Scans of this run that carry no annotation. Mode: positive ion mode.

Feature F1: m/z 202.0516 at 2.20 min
mz 109.107 intensity 20
mz 119.090 intensity 22
mz 123.117 intensity 17
mz 131.092 intensity 11
mz 152.148 intensity 15
mz 202.050 intensity 100

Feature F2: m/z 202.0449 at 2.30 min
mz 199.069 intensity 100

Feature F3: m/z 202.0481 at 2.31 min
mz 88.033 intensity 9
mz 128.987 intensity 11
mz 183.106 intensity 11
mz 197.014 intensity 11
mz 199.014 intensity 7
mz 202.050 intensity 100

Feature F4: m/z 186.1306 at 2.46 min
mz 105.030 intensity 65
mz 145.934 intensity 49
mz 161.107 intensity 29
mz 163.117 intensity 68
mz 164.122 intensity 18
mz 177.982 intensity 11
mz 181.099 intensity 10
mz 181.116 intensity 16
mz 186.130 intensity 100

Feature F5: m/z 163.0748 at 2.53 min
mz 105.006 intensity 71
mz 105.037 intensity 100

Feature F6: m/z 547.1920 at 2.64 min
mz 195.009 intensity 2
mz 233.006 intensity 2
mz 233.077 intensity 17
mz 234.086 intensity 4
mz 337.024 intensity 4
mz 337.057 intensity 13
mz 337.108 intensity 100
mz 338.003 intensity 3
mz 338.109 intensity 30
mz 339.080 intensity 3
mz 339.109 intensity 4
mz 353.205 intensity 2
mz 411.938 intensity 3
mz 485.073 intensity 2

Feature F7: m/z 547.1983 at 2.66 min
mz 162.956 intensity 2
mz 226.953 intensity 3
mz 233.042 intensity 3
mz 233.078 intensity 12
mz 234.055 intensity 3
mz 248.053 intensity 3
mz 337.002 intensity 4
mz 337.041 intensity 5
mz 337.103 intensity 100
mz 338.108 intensity 13
mz 339.117 intensity 4
mz 371.069 intensity 2
mz 503.003 intensity 2
mz 527.004 intensity 3

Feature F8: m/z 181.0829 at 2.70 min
mz 159.965 intensity 14
mz 165.072 intensity 20
mz 175.050 intensity 8
mz 181.084 intensity 100

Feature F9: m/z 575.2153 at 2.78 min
mz 233.083 intensity 6
mz 234.083 intensity 5
mz 243.102 intensity 11
mz 261.103 intensity 16
mz 262.136 intensity 5
mz 263.069 intensity 6
mz 337.089 intensity 31
mz 338.123 intensity 13
mz 339.212 intensity 10
mz 365.096 intensity 21
mz 365.138 intensity 100
mz 366.141 intensity 12
mz 367.039 intensity 6
mz 367.141 intensity 6

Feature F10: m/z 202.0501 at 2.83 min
mz 85.099 intensity 100
mz 95.089 intensity 61
mz 97.086 intensity 64
mz 104.943 intensity 79
mz 105.038 intensity 74
mz 123.078 intensity 50
mz 146.967 intensity 54
mz 174.999 intensity 15
mz 184.132 intensity 60
mz 185.139 intensity 46

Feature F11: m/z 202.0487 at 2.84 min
mz 134.146 intensity 3
mz 198.992 intensity 6
mz 202.048 intensity 100

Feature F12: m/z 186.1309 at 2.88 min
mz 121.054 intensity 11
mz 123.078 intensity 8
mz 140.967 intensity 13
mz 144.129 intensity 10
mz 145.108 intensity 23
mz 163.005 intensity 12
mz 163.073 intensity 12
mz 163.094 intensity 21
mz 163.116 intensity 100
mz 164.119 intensity 11
mz 167.113 intensity 11
mz 169.128 intensity 10
mz 170.058 intensity 10
mz 181.121 intensity 21

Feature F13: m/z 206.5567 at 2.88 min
mz 93.055 intensity 11
mz 105.034 intensity 100
mz 167.024 intensity 17
mz 179.011 intensity 11
mz 187.089 intensity 16
mz 189.124 intensity 15
mz 198.026 intensity 17

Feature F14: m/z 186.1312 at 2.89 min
mz 89.042 intensity 16
mz 93.040 intensity 13
mz 97.024 intensity 13
mz 123.065 intensity 8
mz 145.106 intensity 31
mz 163.067 intensity 10
mz 163.111 intensity 100
mz 164.098 intensity 22
mz 164.121 intensity 15
mz 167.152 intensity 18
mz 169.075 intensity 26
mz 171.108 intensity 16
mz 181.114 intensity 16
mz 186.133 intensity 76

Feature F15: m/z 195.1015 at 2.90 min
mz 115.997 intensity 17
mz 177.052 intensity 35
mz 195.105 intensity 100

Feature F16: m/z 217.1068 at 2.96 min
mz 105.036 intensity 100
mz 150.144 intensity 66
mz 178.986 intensity 82
mz 179.004 intensity 70
mz 197.004 intensity 41
mz 215.027 intensity 94

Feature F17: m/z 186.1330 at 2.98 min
mz 127.092 intensity 8
mz 144.996 intensity 16
mz 145.099 intensity 14
mz 146.102 intensity 16
mz 163.088 intensity 15
mz 163.116 intensity 100
mz 164.113 intensity 3
mz 181.120 intensity 10
mz 181.148 intensity 14
mz 182.126 intensity 22

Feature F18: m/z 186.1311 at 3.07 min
mz 98.990 intensity 7
mz 103.054 intensity 9
mz 107.087 intensity 8
mz 115.046 intensity 11
mz 127.094 intensity 15
mz 145.075 intensity 5
mz 145.109 intensity 2
mz 152.110 intensity 7
mz 163.114 intensity 100
mz 164.126 intensity 6
mz 165.103 intensity 10
mz 181.124 intensity 43
mz 186.130 intensity 83

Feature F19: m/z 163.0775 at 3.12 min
mz 105.014 intensity 12
mz 105.032 intensity 24
mz 161.104 intensity 2
mz 163.075 intensity 100

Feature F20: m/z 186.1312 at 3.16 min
mz 89.043 intensity 7
mz 99.057 intensity 6
mz 106.031 intensity 5
mz 127.093 intensity 18
mz 145.107 intensity 12
mz 146.106 intensity 6
mz 163.114 intensity 93
mz 164.123 intensity 19
mz 179.058 intensity 10
mz 181.049 intensity 6
mz 181.122 intensity 44
mz 186.131 intensity 100

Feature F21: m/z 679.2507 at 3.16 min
mz 337.105 intensity 52
mz 338.106 intensity 9
mz 365.136 intensity 100
mz 366.142 intensity 24
mz 367.146 intensity 3

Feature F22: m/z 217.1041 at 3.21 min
mz 98.016 intensity 9
mz 105.035 intensity 35
mz 162.105 intensity 15
mz 178.996 intensity 41
mz 191.050 intensity 14
mz 198.021 intensity 25
mz 215.026 intensity 13
mz 217.106 intensity 100

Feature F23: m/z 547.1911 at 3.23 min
mz 186.990 intensity 2
mz 231.040 intensity 3
mz 233.031 intensity 2
mz 233.078 intensity 15
mz 235.081 intensity 3
mz 337.105 intensity 100
mz 338.055 intensity 2
mz 338.112 intensity 13
mz 339.117 intensity 4

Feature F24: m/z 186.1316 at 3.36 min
mz 82.921 intensity 6
mz 85.105 intensity 4
mz 141.066 intensity 6
mz 144.088 intensity 3
mz 145.101 intensity 7
mz 148.079 intensity 3
mz 163.116 intensity 100
mz 164.118 intensity 19
mz 181.018 intensity 4
mz 181.126 intensity 18
mz 182.113 intensity 4
mz 182.132 intensity 13
mz 183.109 intensity 3
mz 186.133 intensity 96

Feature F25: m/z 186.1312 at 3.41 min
mz 103.057 intensity 4
mz 105.035 intensity 4
mz 116.002 intensity 4
mz 120.050 intensity 4
mz 123.076 intensity 4
mz 145.108 intensity 15
mz 163.068 intensity 4
mz 163.113 intensity 60
mz 164.113 intensity 14
mz 165.115 intensity 4
mz 181.105 intensity 8
mz 181.125 intensity 24
mz 181.959 intensity 4
mz 186.128 intensity 100

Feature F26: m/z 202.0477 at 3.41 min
mz 77.955 intensity 3
mz 127.960 intensity 4
mz 186.114 intensity 8
mz 202.050 intensity 100

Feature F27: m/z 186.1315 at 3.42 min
mz 79.022 intensity 4
mz 94.041 intensity 5
mz 107.049 intensity 3
mz 109.100 intensity 4
mz 125.059 intensity 3
mz 127.090 intensity 7
mz 145.104 intensity 6
mz 162.086 intensity 3
mz 163.117 intensity 97
mz 164.124 intensity 15
mz 181.073 intensity 5
mz 181.127 intensity 45
mz 182.127 intensity 6
mz 186.131 intensity 100

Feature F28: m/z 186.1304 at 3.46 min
mz 79.022 intensity 3
mz 84.080 intensity 3
mz 127.057 intensity 3
mz 127.091 intensity 5
mz 129.926 intensity 3
mz 145.103 intensity 12
mz 161.102 intensity 3
mz 163.078 intensity 6
mz 163.115 intensity 100
mz 164.120 intensity 6
mz 169.085 intensity 4
mz 181.034 intensity 5
mz 181.125 intensity 34
mz 186.132 intensity 83

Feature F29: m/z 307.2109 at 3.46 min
mz 171.017 intensity 21
mz 171.102 intensity 23
mz 203.049 intensity 22
mz 222.101 intensity 28
mz 238.029 intensity 27
mz 238.084 intensity 20
mz 239.091 intensity 28
mz 248.096 intensity 29
mz 253.143 intensity 19
mz 255.921 intensity 24
mz 283.011 intensity 22
mz 305.146 intensity 46
mz 305.243 intensity 27
mz 307.214 intensity 100

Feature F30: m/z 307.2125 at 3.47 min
mz 153.015 intensity 19
mz 163.064 intensity 13
mz 171.003 intensity 19
mz 214.998 intensity 11
mz 223.112 intensity 15
mz 237.081 intensity 14
mz 239.115 intensity 15
mz 281.027 intensity 9
mz 285.078 intensity 20
mz 289.278 intensity 19
mz 291.182 intensity 15
mz 305.131 intensity 15
mz 305.165 intensity 12
mz 307.214 intensity 100

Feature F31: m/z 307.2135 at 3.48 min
mz 106.032 intensity 26
mz 107.061 intensity 24
mz 171.012 intensity 25
mz 189.035 intensity 21
mz 223.118 intensity 36
mz 227.205 intensity 16
mz 241.120 intensity 25
mz 261.055 intensity 20
mz 265.014 intensity 21
mz 277.219 intensity 20
mz 283.038 intensity 20
mz 305.137 intensity 24
mz 305.251 intensity 16
mz 307.209 intensity 100

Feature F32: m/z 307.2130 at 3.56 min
mz 137.017 intensity 58
mz 171.011 intensity 100
mz 172.005 intensity 66
mz 189.018 intensity 48
mz 197.071 intensity 54
mz 197.133 intensity 93
mz 239.249 intensity 72
mz 245.057 intensity 47
mz 273.088 intensity 41
mz 288.199 intensity 45
mz 289.012 intensity 67
mz 304.163 intensity 47
mz 305.204 intensity 84
mz 305.242 intensity 70

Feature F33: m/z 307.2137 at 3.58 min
mz 106.025 intensity 12
mz 111.121 intensity 12
mz 135.002 intensity 16
mz 138.008 intensity 13
mz 171.019 intensity 15
mz 179.167 intensity 10
mz 221.124 intensity 8
mz 237.033 intensity 9
mz 262.136 intensity 13
mz 305.028 intensity 13
mz 305.119 intensity 10
mz 305.206 intensity 12
mz 305.238 intensity 12
mz 307.211 intensity 100

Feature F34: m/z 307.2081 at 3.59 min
mz 107.076 intensity 58
mz 153.992 intensity 45
mz 163.068 intensity 40
mz 171.001 intensity 48
mz 200.979 intensity 32
mz 223.121 intensity 100
mz 224.098 intensity 30
mz 239.113 intensity 43
mz 241.112 intensity 55
mz 263.080 intensity 34
mz 271.078 intensity 41
mz 282.073 intensity 40
mz 305.139 intensity 20
mz 305.188 intensity 86

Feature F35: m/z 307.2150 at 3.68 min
mz 121.015 intensity 15
mz 153.987 intensity 17
mz 171.017 intensity 17
mz 171.966 intensity 25
mz 227.140 intensity 19
mz 246.125 intensity 17
mz 289.239 intensity 12
mz 305.114 intensity 4
mz 305.173 intensity 17
mz 307.213 intensity 100

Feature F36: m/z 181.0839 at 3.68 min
mz 123.067 intensity 18
mz 125.037 intensity 20
mz 139.926 intensity 13
mz 148.042 intensity 25
mz 159.974 intensity 47
mz 177.971 intensity 11
mz 181.080 intensity 100

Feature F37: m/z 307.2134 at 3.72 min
mz 105.033 intensity 25
mz 137.008 intensity 25
mz 153.013 intensity 21
mz 154.003 intensity 27
mz 171.009 intensity 52
mz 185.086 intensity 28
mz 194.034 intensity 28
mz 201.095 intensity 20
mz 223.118 intensity 34
mz 224.124 intensity 26
mz 265.182 intensity 17
mz 284.095 intensity 20
mz 305.247 intensity 19
mz 307.215 intensity 100

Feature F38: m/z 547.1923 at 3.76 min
mz 105.036 intensity 3
mz 149.062 intensity 4
mz 229.916 intensity 4
mz 231.068 intensity 3
mz 233.075 intensity 21
mz 234.086 intensity 7
mz 249.041 intensity 4
mz 250.919 intensity 2
mz 265.062 intensity 3
mz 337.017 intensity 5
mz 337.107 intensity 100
mz 338.063 intensity 4
mz 338.106 intensity 21
mz 340.122 intensity 3

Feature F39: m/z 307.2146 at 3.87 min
mz 153.000 intensity 47
mz 154.908 intensity 22
mz 171.010 intensity 72
mz 205.118 intensity 23
mz 209.077 intensity 23
mz 211.140 intensity 48
mz 212.158 intensity 26
mz 223.126 intensity 42
mz 225.106 intensity 32
mz 239.111 intensity 100
mz 263.022 intensity 20
mz 291.123 intensity 21
mz 302.151 intensity 33
mz 305.179 intensity 29

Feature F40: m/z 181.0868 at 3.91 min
mz 113.136 intensity 92
mz 122.093 intensity 17
mz 123.075 intensity 100
mz 153.091 intensity 79
mz 157.968 intensity 47
mz 159.973 intensity 40
mz 163.058 intensity 57

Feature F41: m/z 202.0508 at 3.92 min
mz 85.101 intensity 16
mz 105.038 intensity 11
mz 165.165 intensity 13
mz 183.097 intensity 16
mz 202.050 intensity 100

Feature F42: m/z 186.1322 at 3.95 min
mz 95.009 intensity 7
mz 95.020 intensity 7
mz 96.978 intensity 5
mz 127.098 intensity 12
mz 145.068 intensity 5
mz 145.106 intensity 10
mz 146.110 intensity 5
mz 163.067 intensity 17
mz 163.115 intensity 91
mz 164.118 intensity 33
mz 181.047 intensity 5
mz 181.128 intensity 43
mz 182.128 intensity 7
mz 186.129 intensity 100

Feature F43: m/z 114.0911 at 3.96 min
mz 113.961 intensity 24
mz 114.030 intensity 17
mz 114.079 intensity 39
mz 114.094 intensity 100

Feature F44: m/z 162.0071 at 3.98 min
mz 90.821 intensity 12
mz 105.034 intensity 100
mz 124.533 intensity 40
mz 148.537 intensity 44

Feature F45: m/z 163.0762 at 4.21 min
mz 105.037 intensity 20
mz 163.078 intensity 100

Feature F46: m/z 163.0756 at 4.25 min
mz 105.013 intensity 7
mz 105.035 intensity 53
mz 131.842 intensity 5
mz 147.103 intensity 7
mz 163.078 intensity 100

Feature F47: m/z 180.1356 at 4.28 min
mz 81.871 intensity 23
mz 134.109 intensity 52
mz 157.972 intensity 54
mz 158.103 intensity 100
mz 160.090 intensity 14

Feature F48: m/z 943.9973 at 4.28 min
mz 265.162 intensity 12
mz 295.076 intensity 8
mz 319.985 intensity 8
mz 353.066 intensity 11
mz 362.006 intensity 8
mz 387.867 intensity 8
mz 473.576 intensity 10
mz 502.248 intensity 10
mz 640.209 intensity 8
mz 664.388 intensity 9
mz 769.992 intensity 11
mz 789.921 intensity 8
mz 875.008 intensity 8
mz 944.002 intensity 100

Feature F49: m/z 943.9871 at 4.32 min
mz 133.986 intensity 13
mz 177.005 intensity 11
mz 249.047 intensity 7
mz 312.938 intensity 7
mz 336.161 intensity 10
mz 337.091 intensity 9
mz 339.098 intensity 8
mz 349.211 intensity 10
mz 391.079 intensity 7
mz 417.127 intensity 8
mz 501.179 intensity 7
mz 545.961 intensity 8
mz 772.016 intensity 8
mz 943.984 intensity 100

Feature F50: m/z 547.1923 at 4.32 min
mz 214.969 intensity 3
mz 217.068 intensity 5
mz 233.030 intensity 4
mz 233.077 intensity 12
mz 234.012 intensity 3
mz 280.180 intensity 4
mz 337.107 intensity 100
mz 338.050 intensity 5
mz 338.075 intensity 8
mz 338.111 intensity 27
mz 339.087 intensity 4
mz 388.007 intensity 3
mz 521.041 intensity 3
mz 544.237 intensity 3

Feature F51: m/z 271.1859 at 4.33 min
mz 77.027 intensity 12
mz 106.019 intensity 15
mz 149.058 intensity 10
mz 194.173 intensity 10
mz 218.208 intensity 12
mz 231.045 intensity 11
mz 253.112 intensity 9
mz 255.093 intensity 4
mz 271.190 intensity 100

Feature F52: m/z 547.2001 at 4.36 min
mz 212.992 intensity 3
mz 230.933 intensity 4
mz 231.135 intensity 3
mz 233.078 intensity 24
mz 267.730 intensity 3
mz 300.019 intensity 4
mz 337.103 intensity 100
mz 338.105 intensity 17
mz 339.108 intensity 3
mz 339.134 intensity 3
mz 340.120 intensity 3
mz 351.134 intensity 4
mz 365.157 intensity 3
mz 412.024 intensity 3

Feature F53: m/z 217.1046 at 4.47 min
mz 105.030 intensity 20
mz 160.987 intensity 6
mz 179.003 intensity 23
mz 183.097 intensity 24
mz 214.970 intensity 37
mz 217.103 intensity 100

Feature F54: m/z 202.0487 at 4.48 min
mz 165.077 intensity 20
mz 202.045 intensity 100

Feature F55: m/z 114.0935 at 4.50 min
mz 113.965 intensity 10
mz 114.093 intensity 100

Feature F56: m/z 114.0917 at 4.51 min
mz 90.935 intensity 10
mz 108.963 intensity 12
mz 114.094 intensity 100

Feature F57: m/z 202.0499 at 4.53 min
mz 149.052 intensity 14
mz 182.032 intensity 20
mz 202.051 intensity 100

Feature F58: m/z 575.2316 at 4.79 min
mz 233.056 intensity 8
mz 261.116 intensity 40
mz 261.317 intensity 4
mz 262.115 intensity 5
mz 278.876 intensity 8
mz 326.935 intensity 6
mz 337.105 intensity 45
mz 338.109 intensity 9
mz 365.129 intensity 100
mz 366.123 intensity 30
mz 425.180 intensity 11
mz 532.969 intensity 5
mz 533.001 intensity 6
mz 573.124 intensity 9

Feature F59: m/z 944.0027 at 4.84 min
mz 267.019 intensity 11
mz 278.958 intensity 8
mz 330.910 intensity 8
mz 337.119 intensity 11
mz 338.106 intensity 16
mz 344.150 intensity 7
mz 383.246 intensity 10
mz 402.236 intensity 5
mz 555.065 intensity 6
mz 626.953 intensity 6
mz 659.013 intensity 7
mz 924.013 intensity 6
mz 929.086 intensity 5
mz 944.006 intensity 100

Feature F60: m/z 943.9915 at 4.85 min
mz 173.100 intensity 8
mz 177.081 intensity 7
mz 211.961 intensity 6
mz 217.100 intensity 9
mz 265.135 intensity 7
mz 371.092 intensity 8
mz 373.066 intensity 6
mz 627.858 intensity 6
mz 664.359 intensity 8
mz 751.142 intensity 8
mz 841.096 intensity 7
mz 922.005 intensity 6
mz 924.079 intensity 8
mz 943.996 intensity 100

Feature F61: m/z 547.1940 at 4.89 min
mz 205.028 intensity 4
mz 233.082 intensity 13
mz 234.083 intensity 6
mz 250.904 intensity 4
mz 331.988 intensity 8
mz 337.000 intensity 4
mz 337.052 intensity 18
mz 337.103 intensity 100
mz 338.072 intensity 10
mz 338.110 intensity 30
mz 356.100 intensity 4
mz 373.044 intensity 4
mz 389.109 intensity 6
mz 508.932 intensity 5

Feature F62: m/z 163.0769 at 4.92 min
mz 105.033 intensity 20
mz 163.077 intensity 100

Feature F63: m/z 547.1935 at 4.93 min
mz 149.063 intensity 3
mz 233.080 intensity 14
mz 253.072 intensity 2
mz 257.269 intensity 2
mz 327.693 intensity 2
mz 335.138 intensity 2
mz 337.105 intensity 100
mz 338.107 intensity 21
mz 339.100 intensity 2
mz 340.101 intensity 2
mz 349.034 intensity 3
mz 446.124 intensity 2
mz 459.088 intensity 2
mz 523.923 intensity 2

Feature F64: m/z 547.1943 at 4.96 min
mz 133.961 intensity 4
mz 231.207 intensity 4
mz 233.083 intensity 17
mz 234.038 intensity 3
mz 234.081 intensity 5
mz 247.003 intensity 3
mz 299.936 intensity 3
mz 337.101 intensity 100
mz 338.100 intensity 10
mz 339.079 intensity 3
mz 365.133 intensity 4
mz 365.162 intensity 3
mz 407.042 intensity 7
mz 529.077 intensity 3

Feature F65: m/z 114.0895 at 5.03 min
mz 113.949 intensity 11
mz 114.093 intensity 100

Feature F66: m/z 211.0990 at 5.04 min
mz 100.043 intensity 17
mz 105.031 intensity 26
mz 105.135 intensity 3
mz 149.020 intensity 17
mz 149.063 intensity 100
mz 150.066 intensity 16
mz 161.983 intensity 16
mz 197.003 intensity 8
mz 209.174 intensity 12

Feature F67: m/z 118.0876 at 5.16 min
mz 97.996 intensity 15
mz 114.546 intensity 4
mz 118.089 intensity 100

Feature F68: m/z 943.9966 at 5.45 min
mz 185.113 intensity 10
mz 247.096 intensity 11
mz 425.042 intensity 5
mz 457.030 intensity 4
mz 525.027 intensity 5
mz 627.299 intensity 5
mz 634.941 intensity 8
mz 803.088 intensity 5
mz 886.223 intensity 5
mz 895.022 intensity 6
mz 902.124 intensity 9
mz 922.034 intensity 6
mz 923.910 intensity 7
mz 943.993 intensity 100

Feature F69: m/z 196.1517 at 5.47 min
mz 91.050 intensity 10
mz 109.104 intensity 17
mz 155.128 intensity 12
mz 167.069 intensity 14
mz 168.023 intensity 11
mz 173.014 intensity 8
mz 173.105 intensity 25
mz 173.138 intensity 14
mz 175.154 intensity 3
mz 177.079 intensity 10
mz 196.149 intensity 100

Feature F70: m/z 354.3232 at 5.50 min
mz 99.991 intensity 34
mz 157.032 intensity 21
mz 182.146 intensity 21
mz 197.009 intensity 19
mz 204.247 intensity 100
mz 234.079 intensity 23
mz 240.071 intensity 21
mz 314.236 intensity 22
mz 331.295 intensity 35
mz 332.263 intensity 33
mz 332.306 intensity 39
mz 335.219 intensity 19
mz 349.312 intensity 28
mz 354.327 intensity 47

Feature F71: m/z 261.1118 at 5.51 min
mz 196.175 intensity 5
mz 198.953 intensity 17
mz 229.070 intensity 10
mz 261.114 intensity 100

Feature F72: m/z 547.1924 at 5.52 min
mz 149.054 intensity 3
mz 233.045 intensity 5
mz 233.088 intensity 12
mz 267.995 intensity 2
mz 294.010 intensity 3
mz 317.146 intensity 3
mz 337.102 intensity 100
mz 337.231 intensity 4
mz 338.112 intensity 25
mz 339.078 intensity 4
mz 355.186 intensity 2
mz 365.123 intensity 3
mz 407.024 intensity 4
mz 408.060 intensity 2

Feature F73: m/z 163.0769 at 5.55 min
mz 100.932 intensity 18
mz 105.036 intensity 100
mz 158.128 intensity 6

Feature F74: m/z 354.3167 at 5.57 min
mz 81.001 intensity 44
mz 99.062 intensity 37
mz 117.057 intensity 77
mz 127.092 intensity 21
mz 145.102 intensity 55
mz 223.064 intensity 37
mz 225.013 intensity 49
mz 303.184 intensity 25
mz 310.100 intensity 21
mz 331.298 intensity 100
mz 334.080 intensity 37
mz 335.096 intensity 45
mz 348.927 intensity 17
mz 352.147 intensity 36

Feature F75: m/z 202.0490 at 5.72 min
mz 110.108 intensity 5
mz 147.101 intensity 7
mz 149.095 intensity 5
mz 156.150 intensity 12
mz 165.092 intensity 10
mz 174.148 intensity 15
mz 183.040 intensity 12
mz 202.048 intensity 100

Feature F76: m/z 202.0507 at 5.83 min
mz 123.050 intensity 23
mz 134.371 intensity 6
mz 202.051 intensity 100

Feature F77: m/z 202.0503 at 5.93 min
mz 99.088 intensity 22
mz 133.901 intensity 5
mz 147.007 intensity 5
mz 171.110 intensity 11
mz 202.053 intensity 100

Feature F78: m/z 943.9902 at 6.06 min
mz 168.106 intensity 100
mz 227.178 intensity 68
mz 261.138 intensity 87
mz 337.117 intensity 45
mz 368.806 intensity 55
mz 420.980 intensity 55
mz 558.973 intensity 71
mz 598.088 intensity 49
mz 598.184 intensity 54
mz 626.193 intensity 46
mz 661.378 intensity 51
mz 669.066 intensity 74
mz 886.857 intensity 47
mz 942.194 intensity 53

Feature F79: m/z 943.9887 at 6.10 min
mz 148.954 intensity 8
mz 177.048 intensity 8
mz 206.131 intensity 12
mz 313.150 intensity 7
mz 381.019 intensity 12
mz 383.272 intensity 7
mz 431.239 intensity 8
mz 499.144 intensity 10
mz 545.945 intensity 7
mz 666.865 intensity 9
mz 736.392 intensity 8
mz 790.007 intensity 7
mz 843.062 intensity 7
mz 943.990 intensity 100

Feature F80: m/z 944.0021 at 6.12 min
mz 211.059 intensity 7
mz 279.032 intensity 8
mz 327.218 intensity 9
mz 335.187 intensity 12
mz 337.069 intensity 8
mz 337.105 intensity 10
mz 353.205 intensity 7
mz 441.049 intensity 9
mz 472.995 intensity 7
mz 527.301 intensity 9
mz 816.979 intensity 7
mz 918.117 intensity 12
mz 942.331 intensity 10
mz 943.996 intensity 100

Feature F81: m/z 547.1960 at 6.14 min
mz 209.037 intensity 4
mz 233.084 intensity 12
mz 233.116 intensity 4
mz 336.988 intensity 4
mz 337.108 intensity 100
mz 337.999 intensity 5
mz 338.072 intensity 6
mz 338.111 intensity 17
mz 339.049 intensity 5
mz 339.116 intensity 5
mz 341.058 intensity 4
mz 349.026 intensity 4
mz 461.266 intensity 4
mz 511.332 intensity 4

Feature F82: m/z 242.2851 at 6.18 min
mz 207.139 intensity 9
mz 227.160 intensity 15
mz 242.282 intensity 100

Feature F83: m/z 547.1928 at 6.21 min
mz 177.060 intensity 4
mz 233.039 intensity 7
mz 233.076 intensity 15
mz 337.045 intensity 12
mz 337.106 intensity 100
mz 338.043 intensity 3
mz 338.107 intensity 21
mz 339.089 intensity 3
mz 365.137 intensity 2
mz 366.132 intensity 3
mz 409.058 intensity 4

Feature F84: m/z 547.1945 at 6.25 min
mz 133.982 intensity 5
mz 231.039 intensity 3
mz 232.991 intensity 7
mz 233.082 intensity 23
mz 234.071 intensity 5
mz 238.933 intensity 3
mz 268.161 intensity 4
mz 273.177 intensity 4
mz 336.987 intensity 4
mz 337.035 intensity 4
mz 337.103 intensity 100
mz 338.122 intensity 20
mz 339.099 intensity 2
mz 351.001 intensity 5

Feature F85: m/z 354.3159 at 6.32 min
mz 99.067 intensity 17
mz 145.111 intensity 20
mz 162.094 intensity 11
mz 245.148 intensity 16
mz 273.170 intensity 13
mz 286.235 intensity 13
mz 290.266 intensity 10
mz 303.254 intensity 12
mz 313.293 intensity 29
mz 320.304 intensity 18
mz 331.249 intensity 38
mz 331.303 intensity 100
mz 332.302 intensity 29
mz 349.268 intensity 19

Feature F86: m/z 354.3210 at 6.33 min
mz 117.051 intensity 9
mz 118.080 intensity 12
mz 131.097 intensity 14
mz 163.077 intensity 10
mz 165.168 intensity 14
mz 191.142 intensity 9
mz 289.243 intensity 10
mz 313.290 intensity 10
mz 331.298 intensity 99
mz 332.307 intensity 35
mz 349.320 intensity 12
mz 352.173 intensity 8
mz 352.288 intensity 12
mz 354.324 intensity 100

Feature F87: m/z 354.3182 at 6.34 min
mz 107.051 intensity 15
mz 129.091 intensity 16
mz 131.087 intensity 15
mz 145.097 intensity 14
mz 230.124 intensity 13
mz 233.095 intensity 11
mz 236.095 intensity 13
mz 238.922 intensity 12
mz 303.278 intensity 14
mz 313.283 intensity 13
mz 331.305 intensity 69
mz 332.305 intensity 46
mz 350.318 intensity 19
mz 354.318 intensity 100

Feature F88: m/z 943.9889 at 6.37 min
mz 211.148 intensity 11
mz 258.912 intensity 8
mz 295.149 intensity 4
mz 337.102 intensity 8
mz 365.040 intensity 12
mz 365.139 intensity 13
mz 632.832 intensity 9
mz 833.019 intensity 6
mz 943.991 intensity 100

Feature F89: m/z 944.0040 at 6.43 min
mz 87.006 intensity 4
mz 256.809 intensity 18
mz 261.172 intensity 14
mz 337.116 intensity 11
mz 345.905 intensity 6
mz 462.716 intensity 5
mz 586.264 intensity 11
mz 613.977 intensity 8
mz 632.936 intensity 8
mz 844.679 intensity 16
mz 928.101 intensity 8
mz 944.001 intensity 100

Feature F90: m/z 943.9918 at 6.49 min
mz 232.000 intensity 7
mz 326.854 intensity 4
mz 339.103 intensity 9
mz 365.101 intensity 6
mz 401.084 intensity 8
mz 419.236 intensity 10
mz 450.552 intensity 4
mz 627.859 intensity 8
mz 663.349 intensity 7
mz 689.646 intensity 4
mz 719.051 intensity 3
mz 773.126 intensity 8
mz 927.156 intensity 9
mz 943.998 intensity 100

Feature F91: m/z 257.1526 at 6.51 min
mz 97.067 intensity 69
mz 109.104 intensity 100
mz 117.067 intensity 73
mz 180.231 intensity 27
mz 196.183 intensity 76
mz 203.115 intensity 78
mz 234.069 intensity 82
mz 237.069 intensity 16

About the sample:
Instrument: maXis
Method: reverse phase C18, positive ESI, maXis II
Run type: blank
Dataset: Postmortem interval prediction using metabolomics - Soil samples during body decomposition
